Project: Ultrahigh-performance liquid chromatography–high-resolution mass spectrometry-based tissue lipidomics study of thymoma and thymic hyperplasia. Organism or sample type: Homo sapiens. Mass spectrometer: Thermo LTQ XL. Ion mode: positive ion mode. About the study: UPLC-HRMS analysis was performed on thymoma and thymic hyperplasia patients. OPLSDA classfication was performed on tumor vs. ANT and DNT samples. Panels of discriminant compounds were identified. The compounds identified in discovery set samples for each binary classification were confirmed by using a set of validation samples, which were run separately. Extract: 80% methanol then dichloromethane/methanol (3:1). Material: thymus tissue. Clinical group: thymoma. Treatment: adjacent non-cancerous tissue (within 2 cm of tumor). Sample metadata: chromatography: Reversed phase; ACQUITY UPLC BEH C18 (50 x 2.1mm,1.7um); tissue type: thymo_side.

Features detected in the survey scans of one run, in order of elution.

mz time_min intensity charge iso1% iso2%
788.694 11.93 3.7e3 - - -
196.841 11.95 6.0e3 - - -
789.654 11.95 4.6e3 - - -
788.680 11.95 4.2e3 1 56 -
167.154 11.95 3.2e3 - - -
838.628 11.96 4.5e3 1 61 -
814.673 11.96 3.8e3 - - -
788.557 11.96 3.5e3 - - -
592.564 11.98 1.0e4 1 33 -
788.652 12.00 1.0e4 - - -
787.656 12.00 6.6e3 1 64 -
788.589 12.02 6.9e3 - - -
198.718 12.04 3.5e3 - - -
786.654 12.06 2.9e4 - - -
762.640 12.06 3.1e3 - - -
734.602 12.08 3.6e3 - - -
578.584 12.11 2.0e4 1 30 11
730.571 12.13 3.9e3 1 45 -
786.597 12.13 3.5e3 1 54 -
115.122 12.17 5.7e4 - - -
690.600 12.17 1.7e4 1 45 9
662.569 12.17 1.2e4 1 38 -
644.594 12.17 4.9e3 1 62 -
689.652 12.17 3.1e3 1 39 -
480.512 12.21 5.7e3 1 39 -
457.434 12.21 3.7e3 1 35 -
594.580 12.23 1.2e4 1 47 -
196.836 12.23 5.1e3 - - -
330.336 12.25 2.5e4 - - -
626.569 12.25 3.1e3 1 38 -
143.154 12.27 1.5e4 - - -
173.201 12.27 3.0e3 - - -
103.122 12.29 1.1e4 - - -
100.075 12.29 6.3e3 - - -
196.154 12.29 6.2e3 - - -
111.091 12.34 5.0e4 - - -
117.138 12.36 2.8e4 - - -
652.584 12.36 3.7e3 1 46 -
151.061 12.36 3.4e3 - - -
198.720 12.36 3.1e3 - - -
115.122 12.38 5.9e4 - - -
647.614 12.38 2.8e4 1 17 -
100.111 12.38 2.2e4 - - -
109.075 12.38 5.2e3 - - -
196.841 12.38 4.7e3 - - -
840.643 12.38 3.7e3 1 51 -
195.122 12.42 1.3e4 - - -
111.091 12.44 5.0e4 - - -
620.595 12.48 1.7e4 - - -
680.579 12.48 3.9e3 1 58 -
178.036 12.48 3.3e3 - - -
112.050 12.48 2.9e3 - - -
265.007 12.50 9.6e3 - - -
720.550 12.54 1.0e4 1 40 -
126.054 12.54 7.6e3 - - -
132.101 12.56 6.6e4 - - -
273.493 12.56 3.3e3 - - -
621.598 12.58 5.6e3 - - -
196.840 12.58 4.9e3 - - -
198.724 12.58 3.1e3 - - -
638.653 12.60 1.3e4 1 43 8
791.624 12.65 5.4e3 - - -
768.547 12.69 4.8e3 1 58 -
746.602 12.69 3.6e3 1 51 -
772.582 12.71 1.2e4 - - -
196.836 12.71 5.6e3 - - -
792.627 12.71 2.9e3 - - -
950.509 12.73 3.4e3 1 44 -
862.535 12.73 3.1e3 - - -
144.981 12.73 2.9e3 - - -
125.070 12.75 6.0e3 - - -
776.613 12.75 3.2e3 - - -
145.169 12.77 7.1e4 - - -
756.631 12.77 6.6e3 1 51 -
260.221 12.77 3.1e3 - - -
796.581 12.77 2.9e3 - - -
598.575 12.79 5.3e4 1 25 5
605.515 12.79 3.9e3 - - -
158.117 12.79 3.2e3 - - -
461.270 12.81 3.3e3 - - -
746.542 12.81 3.2e3 - - -
643.633 12.82 2.5e4 1 39 7
605.521 12.84 3.4e3 - - -
132.101 12.92 6.4e4 - - -
111.091 12.92 5.2e4 - - -
114.091 12.92 1.1e4 - - -
812.612 12.94 3.9e3 1 50 -
141.113 12.96 1.4e4 - - -
706.595 12.98 4.0e3 - - -
132.101 13.00 6.4e4 - - -
139.049 13.00 4.4e3 - - -
636.637 13.02 1.1e4 1 38 -
591.579 13.02 3.6e3 1 62 -
196.838 13.04 4.3e3 - - -
139.122 13.06 2.7e4 - - -
716.615 13.06 6.2e3 1 52 -
773.584 13.06 5.5e3 - - -
761.650 13.08 2.6e4 1 34 -
116.106 13.08 1.7e4 - - -
167.012 13.08 9.9e3 - - -
196.836 13.08 5.2e3 - - -
680.579 13.08 4.7e3 1 49 -
198.718 13.08 3.0e3 - - -
406.915 13.10 3.0e3 - - -
116.143 13.17 4.1e4 - - -
130.158 13.17 2.2e4 1 5 -
799.665 13.17 1.7e4 1 44 -
196.833 13.17 4.2e3 - - -
104.106 13.19 2.1e4 - - -
150.112 13.19 8.1e3 - - -
115.122 13.23 5.9e4 - - -
814.683 13.23 3.3e3 - - -
125.107 13.25 2.5e4 - - -
118.122 13.25 4.1e3 - - -
130.122 13.25 2.9e3 - - -
668.652 13.27 1.8e4 1 39 10
240.180 13.27 6.4e3 - - -
813.680 13.29 6.6e3 - - -
294.981 13.29 6.2e3 - - -
831.691 13.31 8.3e3 1 51 -
762.215 13.37 1.2e4 1 37 12
732.610 13.37 6.0e3 1 44 -
774.652 13.39 1.3e4 1 32 -
786.250 13.41 2.5e4 - - -
788.248 13.41 9.6e3 1 41 18
145.169 13.43 7.3e4 - - -
787.250 13.46 1.2e4 - - -
776.612 13.46 3.5e3 - - -
111.055 13.46 3.4e3 - - -
773.650 13.48 3.3e4 - - -
131.117 13.48 3.5e3 - - -
802.628 13.52 3.2e3 - - -
273.493 13.54 3.5e3 - - -
324.216 13.56 4.1e4 - - -
187.126 13.56 5.6e3 - - -
159.149 13.58 4.7e3 - - -
115.122 13.62 5.9e4 - - -
156.149 13.62 4.4e3 - - -
114.110 13.62 4.2e3 - - -
158.117 13.64 3.1e3 - - -
132.101 13.68 5.8e4 - - -
384.934 13.68 9.3e3 - - -
850.663 13.74 3.4e3 - - -
799.665 13.77 2.3e4 1 36 -
530.345 13.77 2.1e4 - - -
273.493 13.77 3.5e3 - - -
639.474 13.79 4.0e3 - - -
591.493 13.83 3.2e3 - - -
690.601 13.85 3.9e4 1 38 -
586.538 13.85 2.8e4 1 26 -
783.605 13.85 3.9e3 - - -
115.122 13.87 5.2e4 - - -
792.667 13.87 9.8e3 1 41 -
198.720 13.87 3.3e3 - - -
662.570 13.91 3.5e4 1 40 -
762.598 13.91 2.8e4 1 36 9
782.602 13.91 9.1e3 - - -
102.125 13.91 6.6e3 - - -
650.641 13.91 5.0e3 1 58 -
358.367 13.93 2.8e4 - - -
1181.057 13.93 3.1e3 1 73 -
692.606 13.93 3.0e3 - - -
617.509 13.94 1.2e4 1 39 -
665.490 13.94 7.5e3 1 30 -
480.306 13.94 6.5e3 - - -
799.470 13.94 4.7e3 - - -
198.717 13.94 4.1e3 - - -
633.482 13.94 3.9e3 1 40 -
764.636 13.94 3.9e3 1 66 -
246.242 13.94 3.2e3 - - -
774.634 13.96 2.2e4 1 47 13
794.862 13.96 3.1e3 - - -
818.683 14.00 8.3e3 1 70 -
876.680 14.00 4.6e3 1 59 -
790.651 14.00 3.8e3 - - -
686.554 14.03 3.6e3 - - -
402.392 14.03 3.3e3 - - -
643.524 14.05 1.4e4 1 36 -
634.611 14.05 1.2e4 1 40 -
948.782 14.05 8.4e3 - - -
730.571 14.05 7.6e3 1 43 -
624.645 14.05 7.5e3 - - -
624.607 14.05 7.0e3 1 49 -
691.505 14.05 5.9e3 1 46 -
659.498 14.05 5.1e3 1 52 -
1151.812 14.05 3.4e3 1 59 -
429.140 14.05 3.2e3 - - -
627.636 14.07 9.1e3 - - -
1134.782 14.07 7.9e3 1 75 20
552.569 14.07 6.3e3 1 37 -
228.195 14.07 4.2e3 - - -
431.382 14.07 3.4e3 - - -
604.600 14.09 4.1e3 - - -
487.037 14.09 3.8e3 - - -
770.698 14.09 3.7e3 - - -
437.344 14.10 2.1e4 - - -
828.688 14.10 6.5e3 1 46 -
949.785 14.10 5.0e3 - - -
368.423 14.10 3.4e3 - - -
318.943 14.10 3.3e3 - - -
